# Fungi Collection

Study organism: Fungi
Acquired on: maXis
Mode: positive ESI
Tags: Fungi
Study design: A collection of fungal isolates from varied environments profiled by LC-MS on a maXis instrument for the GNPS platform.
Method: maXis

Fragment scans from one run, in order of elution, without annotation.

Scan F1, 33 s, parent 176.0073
++++ >70%: m/z 107.000; 146.007; 97.994; 137.001; 116.006
++ 10-30%: m/z 147.004; 117.003; 98.994; 107.999
+ <10%: m/z 137.996; 125.008; 99.991; 108.998; 138.998

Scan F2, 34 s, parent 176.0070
++++ >70%: m/z 116.006; 106.999
+++ 30-70%: m/z 146.006; 97.995; 137.000
++ 10-30%: m/z 125.009
+ <10%: m/z 147.004; 117.002; 107.994; 137.999; 98.993; 99.988; 138.997; 108.995; 101.002

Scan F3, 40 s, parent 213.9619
++++ >70%: m/z 146.008; 137.000
+++ 30-70%: m/z 116.005; 107.000
++ 10-30%: m/z 176.006; 137.997; 97.994
+ <10%: m/z 117.003; 147.005; 125.006; 108.995; 177.003; 90.987; 98.990; 107.996; 134.980; 155.017

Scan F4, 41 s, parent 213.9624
++++ >70%: m/z 146.006
+++ 30-70%: m/z 136.998; 107.000; 176.008; 116.005
++ 10-30%: m/z 97.994
+ <10%: m/z 137.998; 147.005; 108.988; 99.988; 125.011; 107.996; 139.002; 177.007; 132.918; 125.118

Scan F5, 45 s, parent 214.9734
++++ >70%: m/z 137.001; 146.006
+++ 30-70%: m/z 116.005; 106.999; 176.006; 97.995
++ 10-30%: m/z 137.998; 147.005; 107.998; 177.002; 176.996
+ <10%: m/z 117.005; 109.002; 99.988; 138.993; 118.008; 90.985; 98.995; 89.984; 125.009; 116.122; 117.996; 155.016

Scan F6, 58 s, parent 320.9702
++++ >70%: m/z 162.973
+++ 30-70%: m/z 240.985
++ 10-30%: m/z 180.983; 163.977; 242.993
+ <10%: m/z 242.965; 258.997; 252.964; 153.971; 243.948; 198.997; 241.988

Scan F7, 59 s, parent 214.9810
++++ >70%: m/z 146.007
+++ 30-70%: m/z 137.001; 107.000; 116.004
++ 10-30%: m/z 176.007; 97.995; 137.999; 147.003; 117.002; 176.999
+ <10%: m/z 108.993; 107.997; 125.013; 137.053; 99.989; 138.998

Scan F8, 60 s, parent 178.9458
++++ >70%: m/z 101.003
+++ 30-70%: m/z 140.011; 147.003; 137.999; 117.005; 116.007
++ 10-30%: m/z 110.010; 98.996; 108.002; 97.998; 141.007; 148.007; 107.000; 142.979; 138.995; 131.992; 162.971; 125.011; 137.000; 108.995; 119.007; 102.001
+ <10%: m/z 159.010; 139.017; 140.135; 117.998; 102.984; 161.000

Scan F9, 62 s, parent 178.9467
++++ >70%: m/z 101.004
+++ 30-70%: m/z 140.013; 116.007; 107.998
++ 10-30%: m/z 110.010; 147.006; 107.003; 141.008; 147.998; 117.002; 138.001; 159.005; 137.003
+ <10%: m/z 99.987; 138.997; 102.995; 162.969; 118.002; 102.003; 108.999; 146.002; 119.002; 157.007; 109.984; 97.997; 98.991; 126.005; 132.996

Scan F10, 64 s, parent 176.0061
++++ >70%: m/z 116.006; 146.006
+++ 30-70%: m/z 137.000; 106.999; 97.994
++ 10-30%: m/z 125.010; 137.999; 147.003
+ <10%: m/z 117.001; 107.994; 108.993; 98.992; 101.003; 99.987; 140.007; 129.988; 148.007

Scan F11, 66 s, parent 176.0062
++++ >70%: m/z 116.005
+++ 30-70%: m/z 146.008; 106.999; 97.995; 137.000
++ 10-30%: m/z 125.009; 138.000; 117.003
+ <10%: m/z 118.002; 107.997; 98.988; 147.005; 101.005; 139.001; 147.999; 108.991; 90.986

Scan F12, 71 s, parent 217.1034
++++ >70%: m/z 146.006; 137.000
+++ 30-70%: m/z 107.001; 116.005; 97.996; 137.998
++ 10-30%: m/z 147.008; 176.004; 117.001; 107.997; 140.007
+ <10%: m/z 125.011; 118.006; 148.000; 140.993; 99.991; 148.048; 177.010; 149.002; 178.002; 98.988; 89.973; 159.001; 138.999

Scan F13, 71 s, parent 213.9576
++++ >70%: m/z 137.000; 146.006
+++ 30-70%: m/z 116.004; 107.000
++ 10-30%: m/z 176.006; 97.994; 147.006; 138.001; 125.008
+ <10%: m/z 117.004; 108.991; 177.005; 108.000; 137.075; 99.985; 118.000; 90.985; 147.996

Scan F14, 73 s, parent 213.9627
++++ >70%: m/z 137.000; 146.006; 116.004
+++ 30-70%: m/z 106.998; 176.007
++ 10-30%: m/z 97.994; 137.999; 147.002; 125.009
+ <10%: m/z 118.002; 117.005; 98.987; 107.995; 177.007; 89.972; 99.992

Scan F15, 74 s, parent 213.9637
++++ >70%: m/z 146.006; 137.000
+++ 30-70%: m/z 107.000; 116.005
++ 10-30%: m/z 97.994; 137.996; 176.006; 147.004
+ <10%: m/z 177.008; 91.973; 108.000; 117.001; 65.086; 98.991; 125.007; 120.987

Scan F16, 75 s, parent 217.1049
++++ >70%: m/z 146.007; 136.999
+++ 30-70%: m/z 116.005; 107.000
++ 10-30%: m/z 176.009; 177.008; 97.991; 148.000; 147.005; 137.999; 159.004; 125.009; 108.991; 140.008
+ <10%: m/z 140.996; 116.993; 98.993; 138.993; 184.031; 117.998; 107.995; 155.011; 90.983; 178.008; 99.986

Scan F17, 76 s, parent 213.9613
++++ >70%: m/z 146.007; 137.000
+++ 30-70%: m/z 116.005
++ 10-30%: m/z 106.998; 176.008; 97.995; 125.008; 177.008
+ <10%: m/z 147.008; 107.997; 117.996; 99.991; 117.006; 138.000; 177.004; 108.990; 116.963; 155.012; 90.986

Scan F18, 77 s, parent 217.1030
++++ >70%: m/z 146.008; 136.999
+++ 30-70%: m/z 106.999; 116.005
++ 10-30%: m/z 147.005; 97.995; 176.008; 138.000; 177.003; 138.988
+ <10%: m/z 108.991; 140.009; 140.990; 107.996; 217.101; 90.984; 137.894; 120.000; 117.006; 125.009; 137.097; 148.002; 108.996; 178.016; 99.990; 138.064; 159.003

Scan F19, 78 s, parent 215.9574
++++ >70%: m/z 146.006; 136.999
+++ 30-70%: m/z 107.000; 116.005
++ 10-30%: m/z 176.006; 97.995; 147.002; 117.005; 108.999
+ <10%: m/z 137.997; 177.009; 140.008; 107.999; 125.013; 148.005; 136.950; 98.990; 99.988; 138.992; 140.044; 117.995; 90.983; 155.013; 126.012; 140.994

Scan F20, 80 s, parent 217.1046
++++ >70%: m/z 137.001
+++ 30-70%: m/z 146.005; 116.004
++ 10-30%: m/z 106.999; 138.001; 176.005; 97.993; 147.005; 140.007
+ <10%: m/z 148.002; 90.987; 125.014; 176.998; 138.997; 159.006; 200.996; 137.067; 178.009; 98.995; 117.001; 99.996; 107.990; 122.981; 136.934; 108.997; 140.998; 129.986; 134.981

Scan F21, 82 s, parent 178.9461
++++ >70%: m/z 101.003
+++ 30-70%: m/z 140.008
++ 10-30%: m/z 117.006; 147.006; 116.007; 147.999; 137.997; 140.996; 108.997; 118.002; 107.000; 98.991; 110.010; 146.001; 102.997
+ <10%: m/z 158.999; 102.002; 138.999; 136.999; 125.006; 99.989; 97.992; 124.987; 162.970; 107.996

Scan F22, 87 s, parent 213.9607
++++ >70%: m/z 146.005; 137.000
+++ 30-70%: m/z 116.004
++ 10-30%: m/z 107.000; 147.008; 176.007; 97.995; 125.010
+ <10%: m/z 107.992; 117.004; 137.997; 117.999; 98.993; 99.989; 138.984

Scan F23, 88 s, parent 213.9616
++++ >70%: m/z 146.006; 137.000
+++ 30-70%: m/z 176.008; 116.006
++ 10-30%: m/z 106.999; 97.996; 125.012; 147.004; 138.001
+ <10%: m/z 117.000; 107.994; 98.992; 118.005; 126.008; 147.997; 145.952; 177.008

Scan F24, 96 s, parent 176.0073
++++ >70%: m/z 116.005; 146.007; 137.001
+++ 30-70%: m/z 107.000; 97.995
++ 10-30%: m/z 107.996; 147.004
+ <10%: m/z 137.996; 125.010; 148.007; 118.003; 117.005; 98.993; 100.998; 138.961; 99.079

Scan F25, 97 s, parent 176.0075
++++ >70%: m/z 116.005
+++ 30-70%: m/z 106.998; 137.000; 146.005; 97.994
++ 10-30%: m/z 117.001; 107.998; 125.011
+ <10%: m/z 147.000; 118.000; 98.992; 137.995; 108.989; 101.005; 134.938; 109.991; 118.939

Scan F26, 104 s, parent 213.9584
++++ >70%: m/z 146.007
+++ 30-70%: m/z 137.000; 116.004; 106.998
++ 10-30%: m/z 176.008; 97.994; 138.000
+ <10%: m/z 147.005; 108.997; 136.929; 125.013; 126.008; 158.937; 107.991; 176.996; 98.998; 89.977

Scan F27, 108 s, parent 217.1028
++++ >70%: m/z 146.007; 137.002
+++ 30-70%: m/z 97.997; 116.006
++ 10-30%: m/z 117.001; 176.008; 147.006; 106.998; 138.000; 140.007
+ <10%: m/z 125.006; 108.000; 156.996; 177.003; 110.008; 201.004; 147.998; 159.004; 139.011; 217.100; 118.002; 98.991; 90.984; 99.993; 125.965; 98.069; 122.986; 143.984

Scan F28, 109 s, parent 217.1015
++++ >70%: m/z 146.007
+++ 30-70%: m/z 137.001; 116.005; 107.000; 138.000
++ 10-30%: m/z 147.005; 176.008; 97.995; 140.012; 107.995; 177.008; 117.002
+ <10%: m/z 148.000; 217.100; 149.007; 125.009; 99.988; 108.995; 117.994; 139.000

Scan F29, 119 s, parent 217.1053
++++ >70%: m/z 137.001; 116.003
+++ 30-70%: m/z 146.004; 176.009
++ 10-30%: m/z 97.996; 107.000; 217.103; 137.999; 147.004; 158.997; 140.006; 125.011
+ <10%: m/z 118.001; 117.008; 138.997; 179.009; 141.002; 99.990; 108.997; 126.003; 168.956; 100.984; 178.003; 125.969; 177.000; 158.942; 148.003

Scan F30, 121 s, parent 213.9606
++++ >70%: m/z 146.007; 137.001
+++ 30-70%: m/z 116.006; 106.999
++ 10-30%: m/z 176.005; 97.993; 137.995; 177.005
+ <10%: m/z 147.005; 99.989; 90.979; 117.004; 98.988; 137.049; 119.921; 136.909

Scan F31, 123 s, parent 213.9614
++++ >70%: m/z 146.005; 116.005; 106.999; 137.000
+++ 30-70%: m/z 97.995
++ 10-30%: m/z 147.003; 176.007; 125.013; 99.990; 108.000
+ <10%: m/z 176.998; 116.999; 90.984; 107.996; 138.001; 108.997; 98.989

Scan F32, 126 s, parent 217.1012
++++ >70%: m/z 116.006; 146.007
+++ 30-70%: m/z 137.000; 106.999; 147.004
++ 10-30%: m/z 97.994; 137.998; 176.007; 108.993; 140.997; 99.986; 117.002; 118.005
+ <10%: m/z 140.010; 98.987; 138.996; 177.007; 145.123; 107.024; 159.005; 120.004; 148.002; 119.011; 89.975; 200.994; 126.008; 120.986; 168.955

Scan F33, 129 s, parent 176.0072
++++ >70%: m/z 116.006; 107.000; 137.000; 146.005
+++ 30-70%: m/z 97.995
++ 10-30%: m/z 137.999; 117.001; 147.004; 125.011; 107.997
+ <10%: m/z 108.993; 98.995; 110.003; 99.989; 138.997; 118.000; 101.006; 134.980; 116.093; 89.979; 90.984

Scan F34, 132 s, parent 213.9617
++++ >70%: m/z 146.007; 136.999
+++ 30-70%: m/z 116.006; 176.006
++ 10-30%: m/z 107.000; 147.007; 97.994; 125.011; 90.984; 138.002
+ <10%: m/z 117.003; 176.998; 108.998; 99.994; 126.005; 98.993; 107.993; 155.018; 139.041

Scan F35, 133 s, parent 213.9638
++++ >70%: m/z 137.001
+++ 30-70%: m/z 146.006; 176.009; 116.006
++ 10-30%: m/z 97.996; 106.999; 117.006; 147.004; 138.002; 125.012
+ <10%: m/z 177.003; 98.993; 108.992; 107.997; 118.003; 90.978

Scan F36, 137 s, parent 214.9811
++++ >70%: m/z 146.006; 137.000
+++ 30-70%: m/z 116.005; 106.999
++ 10-30%: m/z 176.008; 147.005; 97.994; 177.005; 125.006
+ <10%: m/z 126.010; 148.000; 137.997; 98.991; 136.873; 138.994; 99.994; 108.994; 117.004; 178.004

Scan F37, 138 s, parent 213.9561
++++ >70%: m/z 146.007; 137.000; 116.006
+++ 30-70%: m/z 97.996; 106.999; 176.008
++ 10-30%: m/z 147.004; 138.004; 99.994; 98.984; 117.007; 177.005
+ <10%: m/z 136.962; 141.013; 125.009; 178.005

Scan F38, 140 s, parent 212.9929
++++ >70%: m/z 146.005; 137.000
+++ 30-70%: m/z 176.008; 107.001
++ 10-30%: m/z 116.004; 97.998; 177.004; 125.012
+ <10%: m/z 98.985; 117.007; 134.983; 137.996

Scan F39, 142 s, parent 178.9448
++++ >70%: m/z 101.004
+++ 30-70%: m/z 140.009
++ 10-30%: m/z 137.996; 117.003; 107.999; 116.005; 147.006; 148.001; 110.012; 106.999; 118.001; 141.015; 137.002; 97.995; 99.990; 98.990; 160.078; 102.998
+ <10%: m/z 150.084; 125.008; 146.000; 119.010; 141.001; 132.002; 101.989; 132.999; 138.976; 126.006

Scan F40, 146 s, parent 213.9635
++++ >70%: m/z 146.007; 136.999
+++ 30-70%: m/z 116.005; 97.996; 106.999
++ 10-30%: m/z 176.007; 147.002; 137.999; 177.000; 125.008; 117.004
+ <10%: m/z 117.994

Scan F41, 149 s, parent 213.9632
++++ >70%: m/z 146.006; 137.000
+++ 30-70%: m/z 176.008; 116.007; 107.000
++ 10-30%: m/z 97.994; 147.002; 137.998; 107.989
+ <10%: m/z 108.994; 125.002; 177.005; 117.006; 137.077

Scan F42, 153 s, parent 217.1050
++++ >70%: m/z 146.007
+++ 30-70%: m/z 137.001; 116.004; 97.996
++ 10-30%: m/z 106.997; 147.006; 217.104; 137.999; 110.002; 159.007; 122.988
+ <10%: m/z 176.002; 117.005; 177.010; 137.102; 107.994; 178.009; 90.978; 125.012; 138.997; 89.973; 100.988; 117.995; 137.047; 140.011; 148.000; 108.994; 136.871

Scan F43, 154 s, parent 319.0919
++++ >70%: m/z 162.972
+++ 30-70%: m/z 240.991; 180.981
+ <10%: m/z 259.002; 134.977; 182.986; 164.965; 241.040; 198.987; 241.997; 242.987; 225.092; 163.067

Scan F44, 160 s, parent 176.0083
++++ >70%: m/z 116.006; 146.007
+++ 30-70%: m/z 107.000; 137.001; 97.993
++ 10-30%: m/z 147.004; 117.006
+ <10%: m/z 107.999; 117.998; 101.002; 98.975; 137.999; 125.006; 134.964; 140.003; 99.993; 120.006; 98.990

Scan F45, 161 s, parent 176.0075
++++ >70%: m/z 116.006; 137.000; 146.007
+++ 30-70%: m/z 107.000; 97.994
++ 10-30%: m/z 117.005; 147.009; 125.008; 138.995; 98.987
+ <10%: m/z 101.000; 137.996; 108.990; 107.998; 90.981; 99.988; 125.998; 156.963; 125.062; 148.005; 127.004; 140.016; 117.997

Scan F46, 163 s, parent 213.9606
++++ >70%: m/z 146.007
+++ 30-70%: m/z 137.000; 106.999; 116.005
++ 10-30%: m/z 176.006; 97.994; 138.000; 147.007
+ <10%: m/z 108.998; 89.982; 125.008; 146.042; 136.950; 107.993; 117.004; 90.980

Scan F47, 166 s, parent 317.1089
++++ >70%: m/z 162.973
+++ 30-70%: m/z 180.983
++ 10-30%: m/z 240.988
+ <10%: m/z 163.974; 181.985; 198.990; 237.070; 134.980; 197.001; 163.068; 245.975; 163.114; 132.083; 147.947; 272.109

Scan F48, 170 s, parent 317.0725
++++ >70%: m/z 162.974
+++ 30-70%: m/z 240.982
++ 10-30%: m/z 180.985
+ <10%: m/z 259.003; 198.988; 241.995; 258.980; 181.977

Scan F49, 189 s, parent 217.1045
++++ >70%: m/z 137.000; 146.006
+++ 30-70%: m/z 106.999; 116.005
++ 10-30%: m/z 97.995; 107.997; 137.998; 147.008; 176.005; 217.102; 138.992; 159.007; 117.001
+ <10%: m/z 177.005; 126.008; 140.995; 148.005; 125.006; 178.006; 108.989; 158.958; 98.981; 118.008; 115.967

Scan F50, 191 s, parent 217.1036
++++ >70%: m/z 146.006; 136.999
+++ 30-70%: m/z 116.002; 107.000; 147.008
++ 10-30%: m/z 177.005; 97.995; 176.007; 138.000; 117.000; 147.996; 141.002; 99.991; 117.994; 140.008; 138.994
+ <10%: m/z 125.007; 159.010; 98.989; 108.999; 178.007; 107.993; 140.985; 168.950

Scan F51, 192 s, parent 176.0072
++++ >70%: m/z 116.005; 137.001
+++ 30-70%: m/z 146.007; 106.999; 97.996
++ 10-30%: m/z 107.998; 137.998; 125.013; 117.001; 108.995
+ <10%: m/z 147.005; 118.001; 148.005; 98.990; 99.988; 115.877; 138.991; 118.950; 91.983; 140.891
